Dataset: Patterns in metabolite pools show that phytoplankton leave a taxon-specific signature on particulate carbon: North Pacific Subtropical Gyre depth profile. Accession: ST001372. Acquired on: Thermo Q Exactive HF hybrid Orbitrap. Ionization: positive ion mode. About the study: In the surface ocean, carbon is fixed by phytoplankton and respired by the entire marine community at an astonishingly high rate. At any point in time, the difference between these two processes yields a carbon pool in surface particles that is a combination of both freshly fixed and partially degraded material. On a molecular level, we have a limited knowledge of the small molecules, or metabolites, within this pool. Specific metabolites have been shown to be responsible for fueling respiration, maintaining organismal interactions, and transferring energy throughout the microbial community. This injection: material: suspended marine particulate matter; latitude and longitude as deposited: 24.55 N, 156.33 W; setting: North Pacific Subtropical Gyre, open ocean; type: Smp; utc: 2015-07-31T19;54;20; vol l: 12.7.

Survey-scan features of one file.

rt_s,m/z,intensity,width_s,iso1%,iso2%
49,239.034,1.3e5,13,-,-
49,228.036,1.2e5,1,-,-
49,239.989,1.1e5,2,-,-
49,308.955,1.1e5,1,-,-
49,165.051,9.7e4,3,-,-
49,191.074,8.5e4,2,-,-
49,339.997,8.3e4,2,-,-
49,300.898,7.9e4,1,-,-
49,97.040,1.1e5,2,-,-
49,221.085,1.0e5,2,-,-
49,171.993,9.1e4,4,-,-
49,169.978,8.3e4,3,-,-
49,148.977,6.3e4,5,-,-
50,176.868,1.1e5,7,-,-
50,258.145,7.8e4,1,-,-
50,193.090,1.4e5,2,-,-
50,157.939,1.2e5,7,-,-
50,198.965,1.2e5,6,-,-
50,180.062,6.8e4,6,-,-
50,177.946,5.7e4,6,-,-
50,162.002,5.4e4,3,-,-
50,382.767,4.6e4,3,-,-
50,96.045,2.5e5,2,-,-
50,114.067,1.9e5,6,-,-
50,280.838,1.8e5,7,-,-
50,268.104,1.3e5,2,-,-
50,217.895,1.1e5,6,-,-
50,224.877,9.8e4,8,-,-
50,125.071,9.6e4,6,-,-
50,410.700,7.9e4,4,-,-
50,468.659,6.8e4,3,-,-
50,194.879,6.7e4,7,-,-
50,288.851,6.6e4,5,-,-
50,154.014,5.7e4,2,-,-
50,376.733,4.8e4,3,-,-
50,226.992,4.3e4,3,-,-
50,232.908,4.3e4,3,-,-
51,98.072,4.9e5,6,-,-
51,103.087,3.7e5,5,-,-
51,119.082,2.7e5,8,-,-
51,109.077,2.1e5,6,-,-
51,100.088,1.7e5,8,-,-
51,144.113,1.4e5,7,-,-
51,229.958,1.1e5,7,-,-
51,115.051,1.1e5,5,-,-
51,139.098,1.1e5,5,-,-
51,208.653,8.4e4,5,-,-
51,172.108,8.1e4,5,-,-
51,152.118,8.0e4,4,-,-
51,180.895,7.4e4,8,-,-
51,180.575,6.6e4,4,-,-
51,223.940,6.5e4,12,-,-
51,135.077,6.5e4,3,-,-
51,394.819,6.4e4,4,-,-
51,169.145,6.4e4,2,-,-
51,196.108,6.2e4,3,-,-
51,324.809,6.0e4,3,-,-
51,313.911,5.8e4,3,-,-
51,321.846,5.6e4,3,-,-
51,277.850,5.6e4,3,-,-
51,245.936,5.5e4,4,-,-
51,428.700,4.9e4,3,-,-
51,136.087,4.8e4,2,-,-
51,159.560,4.4e4,5,-,-
51,193.131,4.2e4,10,-,-
51,169.965,4.1e4,2,-,-
51,194.929,4.0e4,2,-,-
51,140.082,3.5e5,6,-,-
51,222.879,3.3e5,9,-,-
51,129.066,2.5e5,5,-,-
51,142.098,2.4e5,6,-,-
51,186.113,2.2e5,5,-,-
51,251.940,1.9e5,8,-,-
51,228.924,1.6e5,21,-,-
51,112.087,1.5e5,6,-,-
51,268.872,1.5e5,7,-,-
51,261.145,1.1e5,3,-,-
51,236.824,9.4e4,7,-,-
51,200.963,9.3e4,6,-,-
51,181.072,9.2e4,3,-,-
51,158.093,8.7e4,5,-,-
51,297.933,8.2e4,3,-,-
51,201.124,8.0e4,2,-,-
51,150.103,7.5e4,3,-,-
51,316.978,7.3e4,3,-,-
51,204.957,6.9e4,9,-,-
51,258.981,6.8e4,3,-,-
51,135.003,6.5e4,2,-,-
51,296.780,6.5e4,3,-,-
51,418.732,6.2e4,2,-,-
51,526.618,6.0e4,3,-,-
51,156.077,5.9e4,3,-,-
51,290.867,5.9e4,4,-,-
51,304.829,5.6e4,4,-,-
51,160.108,5.6e4,3,-,-
51,306.826,5.5e4,3,-,-
51,488.656,5.5e4,2,-,-
51,218.920,5.3e4,4,-,-
51,310.760,5.3e4,3,-,-
51,284.850,5.2e4,3,-,-
